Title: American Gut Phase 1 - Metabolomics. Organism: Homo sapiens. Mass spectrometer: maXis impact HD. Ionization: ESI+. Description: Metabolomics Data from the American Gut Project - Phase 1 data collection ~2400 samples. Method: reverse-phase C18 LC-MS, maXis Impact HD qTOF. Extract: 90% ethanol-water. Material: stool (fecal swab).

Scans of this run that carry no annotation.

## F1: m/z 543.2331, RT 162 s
125.081/10 | 150.089/7 | 155.059/7 | 173.013/7 | 183.113/7 | 191.095/9 | 211.083/10 | 212.110/8 | 212.141/8 | 242.157/8 | 251.080/11 | 262.112/8 | 271.067/8 | 276.053/8 | 277.121/9 | 287.081/8 | 310.130/8 | 376.085/16 | 404.090/8 | 429.058/9 | 451.274/11 | 491.290/12 | 497.143/9 | 497.228/100 | 498.218/15 | 540.259/8 | 541.189/11 | 541.273/8

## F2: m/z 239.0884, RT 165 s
86.093/9 | 101.979/8 | 106.118/6 | 109.066/7 | 110.006/6 | 155.972/5 | 164.071/5 | 166.040/9 | 167.857/5 | 168.984/10 | 170.003/7 | 181.039/6 | 199.025/5 | 210.044/6 | 214.042/11 | 224.084/8 | 239.090/100

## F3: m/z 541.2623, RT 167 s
123.046/4 | 204.085/3 | 207.064/4 | 257.087/3 | 481.257/7 | 539.267/75 | 541.266/100

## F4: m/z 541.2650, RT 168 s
481.267/20 | 482.262/6 | 539.268/100 | 541.266/21

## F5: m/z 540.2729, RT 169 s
84.044/5 | 185.131/5 | 193.065/6 | 215.142/6 | 216.148/6 | 221.056/5 | 268.102/5 | 271.130/5 | 281.118/5 | 306.137/4 | 311.193/4 | 342.141/5 | 375.114/7 | 389.189/7 | 392.067/4 | 430.724/5 | 441.708/5 | 464.933/4 | 467.116/4 | 471.035/5 | 480.025/7 | 481.256/21 | 482.258/9 | 489.101/4 | 503.579/5 | 537.264/6 | 538.261/6 | 540.274/100

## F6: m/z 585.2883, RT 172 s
525.255/4 | 525.291/21 | 583.292/100 | 585.291/72

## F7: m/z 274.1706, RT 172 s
85.059/25 | 89.060/100 | 91.054/23 | 119.053/24 | 123.084/27 | 131.012/20 | 133.085/28 | 138.048/18 | 145.064/18 | 164.998/18 | 165.075/24 | 177.113/40 | 179.105/18 | 183.004/19 | 185.067/19 | 194.096/20 | 200.105/23 | 205.124/18 | 206.056/18 | 209.156/17 | 221.142/21 | 232.003/17 | 235.079/22 | 255.109/18 | 260.119/23 | 268.003/18 | 269.057/20 | 274.171/39

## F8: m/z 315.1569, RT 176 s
86.096/3 | 89.061/5 | 133.086/8 | 144.078/6 | 145.016/4 | 161.062/4 | 163.029/6 | 166.091/3 | 174.073/6 | 177.109/3 | 181.037/3 | 183.080/3 | 188.109/3 | 189.045/9 | 196.090/4 | 197.122/2 | 207.055/6 | 218.099/4 | 221.137/4 | 225.064/4 | 233.070/5 | 240.111/6 | 251.080/8 | 277.099/6 | 293.143/17 | 296.192/2 | 313.157/3 | 315.157/100

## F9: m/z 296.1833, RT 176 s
80.053/19 | 80.894/16 | 89.059/100 | 102.067/20 | 116.072/6 | 117.090/7 | 124.081/22 | 126.064/7 | 131.071/8 | 132.080/9 | 133.085/50 | 134.089/8 | 135.103/10 | 142.089/6 | 155.099/42 | 164.105/13 | 168.141/9 | 171.118/11 | 176.789/8 | 177.113/20 | 180.118/7 | 185.116/7 | 197.090/7 | 216.104/7 | 220.991/7 | 221.137/14 | 231.057/15 | 250.989/8

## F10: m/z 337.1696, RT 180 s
89.060/45 | 131.067/3 | 133.085/20 | 144.077/14 | 163.030/4 | 166.089/10 | 177.114/12 | 178.116/4 | 183.077/3 | 188.106/15 | 199.129/3 | 207.055/7 | 210.115/7 | 221.138/3 | 233.069/7 | 240.110/5 | 249.113/3 | 251.082/6 | 254.145/5 | 277.093/5 | 285.159/3 | 315.160/3 | 318.194/11 | 318.697/4 | 319.197/3 | 329.186/8 | 329.694/3 | 337.171/100

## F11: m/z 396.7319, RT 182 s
89.060/100 | 133.086/72 | 148.075/11 | 177.110/28 | 191.038/9 | 195.122/10 | 205.137/10 | 207.060/10 | 207.117/9 | 216.121/21 | 225.121/18 | 227.141/12 | 247.150/12 | 258.158/10 | 286.193/10 | 293.135/13 | 302.178/9 | 305.153/17 | 317.161/13 | 361.173/21 | 374.190/13 | 377.190/10 | 377.228/20 | 377.733/37 | 388.218/23 | 388.728/14 | 389.217/11 | 393.209/10

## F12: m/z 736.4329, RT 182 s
89.060/28 | 99.042/11 | 111.040/7 | 117.090/4 | 121.061/5 | 133.086/30 | 134.087/8 | 173.085/7 | 195.124/4 | 199.100/6 | 205.102/4 | 207.123/6 | 221.139/7 | 275.129/5 | 282.086/5 | 353.096/6 | 362.149/5 | 409.231/5 | 419.760/5 | 433.759/8 | 458.094/5 | 478.101/5 | 529.164/6 | 579.211/5 | 588.346/5 | 719.413/23 | 720.407/7 | 736.433/100

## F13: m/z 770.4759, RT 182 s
87.046/5 | 89.059/35 | 92.059/5 | 133.085/45 | 134.087/5 | 145.088/9 | 147.080/4 | 150.094/5 | 150.142/4 | 175.091/5 | 177.111/41 | 189.110/7 | 215.115/6 | 221.141/11 | 233.145/6 | 295.172/5 | 324.082/4 | 327.202/5 | 357.094/5 | 441.128/6 | 485.026/5 | 555.775/5 | 600.682/4 | 607.327/5 | 613.160/5 | 753.441/34 | 754.451/10 | 770.471/100

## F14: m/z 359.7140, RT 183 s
87.045/6 | 89.060/100 | 90.064/7 | 124.079/6 | 133.085/76 | 134.090/12 | 144.077/38 | 166.090/58 | 174.074/6 | 177.111/48 | 178.114/6 | 188.104/38 | 189.044/6 | 196.085/6 | 207.053/9 | 210.116/22 | 221.137/10 | 232.129/19 | 233.073/7 | 243.154/9 | 251.083/12 | 254.141/8 | 277.094/7 | 337.175/6 | 340.206/10 | 340.714/13 | 351.202/37 | 351.704/8

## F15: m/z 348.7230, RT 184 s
80.055/7 | 87.042/7 | 89.060/100 | 102.068/25 | 107.069/6 | 124.081/14 | 133.085/97 | 134.089/6 | 142.092/6 | 144.079/4 | 146.093/5 | 155.098/23 | 164.104/5 | 168.107/5 | 177.112/57 | 188.107/5 | 199.125/24 | 221.139/31 | 239.149/4 | 243.152/7 | 309.188/7 | 340.207/20 | 340.711/8 | 347.175/4

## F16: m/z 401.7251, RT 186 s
87.043/14 | 89.059/100 | 90.064/15 | 99.045/28 | 112.048/17 | 133.054/17 | 133.085/87 | 155.097/16 | 173.084/13 | 177.111/41 | 185.041/11 | 198.075/13 | 201.114/11 | 219.125/15 | 239.147/14 | 265.168/11 | 296.150/18 | 305.157/23 | 318.173/16 | 338.168/12 | 340.681/12 | 371.206/13 | 379.687/14 | 382.228/13 | 393.196/17 | 394.229/14 | 399.300/11 | 400.199/12

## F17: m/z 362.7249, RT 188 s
80.055/14 | 87.043/5 | 89.059/100 | 102.067/22 | 111.074/9 | 124.080/24 | 133.085/90 | 134.090/5 | 146.094/8 | 155.099/29 | 164.106/4 | 177.113/46 | 178.115/8 | 221.139/12

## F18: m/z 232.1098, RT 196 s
88.072/2 | 105.047/1 | 119.157/2 | 128.067/2 | 128.078/2 | 134.024/2 | 135.080/1 | 142.066/1 | 151.088/9 | 156.073/2 | 161.036/2 | 167.081/2 | 169.097/31 | 170.098/3 | 171.982/2 | 174.046/3 | 186.126/1 | 186.191/3 | 200.081/2 | 211.060/1 | 218.095/8 | 232.110/100

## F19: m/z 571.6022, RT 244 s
80.057/12 | 87.043/24 | 89.059/100 | 90.064/12 | 102.067/15 | 107.086/8 | 117.080/14 | 124.078/23 | 131.067/11 | 133.085/43 | 144.076/15 | 146.093/19 | 177.109/37 | 178.111/22 | 188.104/21 | 208.128/14 | 210.115/14 | 221.139/25 | 243.150/17 | 263.147/12 | 265.168/9 | 295.053/9 | 373.194/10 | 448.722/10 | 533.142/9 | 554.652/9 | 562.844/9 | 569.317/15

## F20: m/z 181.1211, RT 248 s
125.058/5 | 135.118/18 | 139.074/7 | 159.971/5 | 163.082/6 | 163.111/8 | 181.123/100

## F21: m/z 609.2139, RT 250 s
87.045/14 | 89.061/15 | 133.087/26 | 151.094/12 | 166.084/50 | 168.101/38 | 180.104/40 | 223.121/10 | 284.128/17 | 291.169/27 | 293.187/21 | 299.116/12 | 301.154/15 | 311.148/13 | 312.154/24 | 345.147/19 | 346.201/19 | 450.213/11 | 461.138/12 | 461.198/100 | 462.201/49 | 464.215/16 | 564.143/11 | 589.294/36 | 606.307/11 | 607.315/22 | 607.409/10 | 609.215/56

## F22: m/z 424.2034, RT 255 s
171.068/8 | 179.073/4 | 180.080/17 | 190.065/7 | 192.077/11 | 205.076/10 | 206.083/12 | 207.091/100 | 208.094/16 | 235.097/10 | 377.153/13 | 405.160/22 | 406.162/7 | 407.156/8

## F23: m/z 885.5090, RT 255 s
155.074/21 | 177.080/13 | 206.117/13 | 220.091/13 | 225.141/10 | 261.149/14 | 287.162/10 | 292.124/13 | 299.078/12 | 303.196/13 | 344.162/11 | 350.113/11 | 424.273/11 | 446.200/13 | 469.358/18 | 482.244/11 | 510.250/21 | 609.666/13 | 635.343/51 | 636.342/12 | 707.366/12 | 758.420/14 | 760.419/23 | 849.800/11 | 881.394/12 | 882.425/11 | 883.502/58 | 885.516/100

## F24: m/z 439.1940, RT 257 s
115.079/11 | 130.087/11 | 173.059/10 | 175.111/9 | 184.103/9 | 187.150/10 | 203.087/9 | 205.163/10 | 207.091/9 | 219.100/9 | 225.170/20 | 248.123/12 | 251.078/12 | 275.140/10 | 314.151/13 | 317.136/12 | 317.217/12 | 332.223/12 | 379.177/21 | 391.305/9 | 398.155/11 | 406.246/11 | 408.154/11 | 411.192/17 | 417.015/9 | 437.156/10 | 437.246/12 | 439.197/100

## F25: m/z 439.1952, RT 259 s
81.066/7 | 86.094/7 | 108.080/16 | 109.101/7 | 133.102/8 | 142.941/9 | 143.087/15 | 150.091/8 | 159.115/7 | 161.086/8 | 177.122/10 | 185.122/10 | 201.091/7 | 209.082/7 | 217.121/7 | 227.187/7 | 253.104/10 | 271.003/12 | 283.022/7 | 297.171/8 | 321.394/7 | 335.196/7 | 353.193/10 | 379.177/8 | 437.180/12 | 437.223/8 | 437.251/7 | 439.198/100

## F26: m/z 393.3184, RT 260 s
81.071/5 | 121.104/6 | 133.100/10 | 135.116/14 | 147.116/6 | 149.131/11 | 173.133/6 | 175.149/8 | 187.147/8 | 189.162/7 | 193.123/9 | 215.180/11 | 221.152/9 | 235.175/7 | 247.169/10 | 249.186/8 | 263.204/6 | 311.275/6 | 312.277/5 | 315.234/5 | 321.251/7 | 339.268/14 | 357.280/70 | 358.284/25 | 374.306/100 | 375.308/20 | 376.311/7 | 393.321/24

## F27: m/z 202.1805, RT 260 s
76.928/5 | 129.066/3 | 134.980/9 | 157.099/3 | 174.152/8 | 174.186/72 | 178.973/7 | 183.033/6 | 184.168/22 | 197.040/5 | 202.181/100

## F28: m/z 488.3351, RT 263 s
121.067/9 | 133.082/6 | 138.094/6 | 158.119/7 | 161.133/11 | 187.153/7 | 229.087/9 | 268.183/7 | 271.204/35 | 272.215/10 | 273.223/24 | 290.697/8 | 311.059/7 | 381.272/10 | 382.286/11 | 392.296/7 | 410.302/20 | 411.311/11 | 428.314/76 | 428.356/7 | 429.314/15 | 430.327/8 | 444.190/9 | 469.328/10 | 470.328/9 | 472.344/7 | 485.280/7 | 488.340/100

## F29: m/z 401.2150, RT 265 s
121.103/4 | 123.117/2 | 143.012/2 | 165.073/3 | 171.060/3 | 198.064/3 | 206.896/3 | 210.101/3 | 231.086/10 | 231.176/6 | 259.749/3 | 270.204/3 | 283.098/3 | 297.260/3 | 312.854/5 | 313.825/3 | 343.210/5 | 344.201/3 | 345.995/3 | 377.001/5 | 383.309/3 | 386.458/4 | 398.340/26 | 399.213/9 | 399.285/3 | 399.346/54 | 399.408/3 | 401.217/100

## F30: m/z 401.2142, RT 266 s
105.072/2 | 115.963/2 | 126.131/3 | 131.086/3 | 145.088/2 | 155.059/3 | 173.075/4 | 175.109/3 | 192.100/2 | 201.086/2 | 231.083/20 | 236.166/2 | 238.168/2 | 268.173/2 | 353.183/2 | 357.243/2 | 360.312/3 | 367.218/2 | 382.316/2 | 383.143/2 | 390.731/2 | 398.341/16 | 399.078/3 | 399.265/2 | 399.294/2 | 399.345/34 | 399.707/2 | 401.213/100

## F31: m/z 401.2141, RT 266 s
115.959/2 | 121.081/2 | 145.100/2 | 164.125/3 | 173.124/2 | 186.111/2 | 201.174/2 | 231.088/6 | 232.086/3 | 272.077/2 | 327.163/2 | 366.942/2 | 366.994/3 | 370.024/2 | 398.343/12 | 399.083/2 | 399.345/44 | 401.216/100

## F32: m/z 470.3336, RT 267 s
89.060/10 | 119.087/11 | 126.135/10 | 129.096/20 | 133.077/9 | 145.031/12 | 174.186/12 | 177.112/34 | 178.120/10 | 197.153/100 | 198.160/27 | 222.141/11 | 265.161/24 | 279.200/15 | 283.175/21 | 293.230/9 | 299.202/11 | 349.232/16 | 392.306/16 | 397.321/11 | 435.292/87 | 436.301/10 | 437.307/20 | 453.304/31 | 455.324/17 | 468.234/15 | 468.381/10 | 470.330/33

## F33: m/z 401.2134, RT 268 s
200.159/4 | 231.086/8 | 398.341/23 | 399.235/4 | 399.345/100 | 401.214/65

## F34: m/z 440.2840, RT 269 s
89.058/8 | 103.040/31 | 130.064/5 | 133.089/5 | 135.088/7 | 147.063/20 | 161.129/5 | 180.085/5 | 197.152/100 | 198.158/20 | 202.114/7 | 228.749/7 | 230.090/6 | 235.121/19 | 253.128/15 | 253.155/6 | 254.134/8 | 282.069/5 | 307.243/5 | 376.675/5 | 390.704/5 | 398.491/5 | 405.246/31 | 406.254/9 | 421.258/8 | 423.013/6 | 423.252/6 | 425.755/5

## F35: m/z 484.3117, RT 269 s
95.086/4 | 99.046/7 | 103.041/18 | 134.090/4 | 145.104/5 | 161.133/7 | 191.094/9 | 197.152/100 | 198.158/15 | 267.201/4 | 271.201/6 | 297.152/15 | 299.169/4 | 410.298/5 | 428.314/7 | 449.275/19 | 450.267/13 | 457.290/4 | 484.307/9

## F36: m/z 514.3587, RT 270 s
89.057/14 | 133.087/14 | 145.091/5 | 177.113/19 | 197.153/100 | 198.156/10 | 221.114/4 | 221.138/6 | 223.171/5 | 241.180/5 | 309.191/10 | 327.159/4 | 327.202/31 | 328.195/4 | 329.230/8 | 399.479/5 | 419.157/5 | 453.206/5 | 479.322/79 | 480.324/37 | 481.334/6 | 497.326/19 | 511.263/4 | 511.329/5 | 514.363/56

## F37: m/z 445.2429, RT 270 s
89.060/5 | 130.072/7 | 133.064/8 | 133.102/4 | 145.098/5 | 147.116/9 | 149.132/5 | 173.133/5 | 177.161/5 | 183.142/5 | 189.074/5 | 213.167/5 | 221.143/5 | 225.895/6 | 237.175/5 | 266.083/7 | 275.106/11 | 295.211/6 | 305.123/5 | 309.264/7 | 353.252/6 | 357.272/4 | 371.274/6 | 390.237/8 | 423.109/4 | 430.328/5 | 443.251/5 | 445.239/100

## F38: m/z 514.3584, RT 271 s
89.060/44 | 95.087/11 | 102.065/7 | 131.072/7 | 133.086/59 | 139.077/7 | 173.058/7 | 197.153/100 | 197.190/7 | 198.159/14 | 221.132/6 | 241.179/7 | 287.087/7 | 299.199/7 | 327.202/24 | 340.980/6 | 349.191/9 | 381.321/7 | 419.265/8 | 447.082/7 | 459.179/7 | 473.317/8 | 479.319/74 | 480.316/8 | 492.002/7 | 497.337/29 | 511.204/9 | 511.259/16

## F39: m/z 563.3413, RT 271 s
89.059/8 | 130.096/2 | 133.084/5 | 155.098/2 | 166.125/2 | 190.125/3 | 197.149/3 | 260.170/2 | 277.167/3 | 280.171/2 | 291.321/2 | 323.138/2 | 325.143/2 | 375.155/2 | 381.212/3 | 393.209/21 | 394.214/5 | 490.115/2 | 490.559/3 | 504.713/2 | 525.357/3 | 533.170/2 | 543.355/2 | 560.413/3 | 561.319/4 | 561.399/3 | 561.632/2 | 563.341/100

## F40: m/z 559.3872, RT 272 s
89.059/22 | 89.957/4 | 133.087/31 | 134.094/6 | 177.109/7 | 197.153/100 | 198.157/15 | 221.138/7 | 371.221/9 | 393.209/21 | 523.347/39 | 524.351/15 | 525.339/5 | 541.363/11 | 556.313/4 | 557.286/5 | 559.391/19

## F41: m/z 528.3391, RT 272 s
89.061/9 | 99.045/8 | 103.040/8 | 133.091/15 | 182.058/6 | 197.152/100 | 198.154/8 | 199.159/6 | 209.160/9 | 235.120/14 | 237.126/7 | 286.189/6 | 323.169/17 | 341.137/7 | 341.182/28 | 466.222/6 | 475.292/7 | 487.120/8 | 493.244/8 | 493.301/65 | 494.301/19 | 495.295/7 | 511.316/7 | 511.667/6 | 525.230/17 | 526.240/9 | 526.336/6 | 528.343/35

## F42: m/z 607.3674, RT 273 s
89.060/9 | 114.110/2 | 125.097/2 | 137.044/2 | 159.060/2 | 163.110/3 | 177.112/4 | 198.136/2 | 198.158/6 | 215.895/2 | 235.101/2 | 246.101/2 | 272.022/2 | 363.076/2 | 376.134/2 | 397.235/3 | 415.145/2 | 415.246/2 | 435.257/4 | 437.232/15 | 438.233/7 | 496.570/2 | 505.196/3 | 533.137/3 | 559.017/2 | 605.351/4 | 605.856/2 | 607.367/100

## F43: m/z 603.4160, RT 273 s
87.043/5 | 89.061/38 | 92.899/4 | 99.043/5 | 117.088/5 | 133.085/43 | 143.117/5 | 177.109/18 | 197.153/100 | 198.157/10 | 415.251/22 | 416.257/4 | 437.234/25 | 438.244/6 | 490.903/4 | 567.371/53 | 568.374/6 | 585.395/11 | 595.028/4 | 600.312/5 | 603.420/32

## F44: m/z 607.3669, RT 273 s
89.062/3 | 120.080/2 | 129.089/2 | 184.038/2 | 197.119/1 | 197.151/3 | 198.161/2 | 211.151/2 | 243.806/2 | 301.110/1 | 301.154/2 | 313.185/2 | 332.178/2 | 347.125/2 | 353.185/1 | 433.197/1 | 437.234/17 | 438.229/2 | 438.257/2 | 495.293/2 | 527.325/1 | 562.227/1 | 585.735/2 | 587.418/1 | 604.037/2 | 604.334/2 | 605.160/1 | 607.365/100

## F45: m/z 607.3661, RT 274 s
129.092/2 | 177.109/2 | 217.111/2 | 221.139/3 | 229.077/3 | 235.100/3 | 243.150/4 | 253.163/2 | 255.206/2 | 268.180/2 | 276.155/2 | 299.129/2 | 301.154/3 | 301.195/2 | 321.150/3 | 331.121/4 | 347.180/3 | 426.234/3 | 437.237/17 | 500.237/3 | 525.312/2 | 561.305/3 | 587.386/2 | 599.334/3 | 600.906/2 | 604.421/4 | 605.340/4 | 607.365/100

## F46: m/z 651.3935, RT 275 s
81.070/3 | 117.089/6 | 124.081/3 | 131.086/3 | 204.212/3 | 217.103/3 | 223.136/3 | 246.128/3 | 257.115/3 | 283.058/3 | 293.186/3 | 302.048/4 | 338.719/3 | 340.279/3 | 362.107/3 | 379.663/3 | 397.202/3 | 415.113/4 | 427.798/3 | 448.258/4 | 466.215/3 | 481.262/26 | 594.902/4 | 640.887/3 | 648.452/6 | 649.371/5 | 649.722/4 | 651.393/100

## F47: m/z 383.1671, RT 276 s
79.054/5 | 85.083/4 | 93.068/10 | 121.099/12 | 124.119/3 | 127.072/4 | 151.119/4 | 165.065/5 | 173.080/5 | 214.119/4 | 219.130/4 | 219.177/4 | 230.152/4 | 239.084/4 | 245.132/4 | 261.148/5 | 263.127/8 | 271.159/6 | 279.179/3 | 294.140/4 | 295.229/4 | 301.167/10 | 305.164/4 | 323.141/6 | 360.024/3 | 367.226/4 | 381.186/22 | 383.170/100

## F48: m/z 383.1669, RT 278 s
119.086/4 | 121.102/32 | 129.066/4 | 139.113/9 | 161.130/8 | 211.042/4 | 232.073/4 | 287.986/6 | 321.165/11 | 322.171/4 | 323.144/14 | 348.204/4 | 348.725/5 | 351.264/4 | 364.253/4 | 381.185/100 | 383.170/65

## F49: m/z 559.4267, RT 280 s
89.053/12 | 113.059/10 | 117.093/78 | 136.104/11 | 147.116/14 | 174.082/11 | 175.133/65 | 187.149/13 | 195.122/14 | 210.127/15 | 212.135/12 | 233.181/21 | 246.160/14 | 250.010/12 | 319.017/16 | 319.666/13 | 349.254/21 | 375.084/12 | 400.203/11 | 519.773/13 | 534.053/11 | 541.394/100 | 542.396/20 | 543.403/12 | 556.315/14 | 557.300/11 | 557.365/14 | 559.422/50

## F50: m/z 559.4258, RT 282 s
107.053/7 | 117.093/87 | 132.966/7 | 133.084/15 | 157.126/7 | 175.133/66 | 183.100/8 | 199.124/7 | 219.064/6 | 221.144/8 | 231.071/6 | 233.172/26 | 291.210/20 | 292.147/10 | 309.223/12 | 311.177/7 | 349.261/8 | 422.207/10 | 441.240/7 | 493.076/6 | 541.393/100 | 542.353/8 | 542.402/53 | 555.547/6 | 556.902/6 | 557.233/9 | 557.380/7 | 559.428/34

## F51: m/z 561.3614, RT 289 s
89.064/11 | 117.088/11 | 133.028/10 | 161.139/11 | 165.091/9 | 177.119/12 | 201.051/9 | 208.992/12 | 241.185/10 | 263.107/9 | 303.170/10 | 323.230/9 | 326.965/10 | 373.122/9 | 381.233/9 | 385.126/9 | 398.899/11 | 416.275/13 | 438.178/10 | 487.541/10 | 514.178/10 | 541.378/9 | 555.523/11 | 558.401/14 | 559.309/10 | 559.359/23 | 559.782/10 | 561.367/100
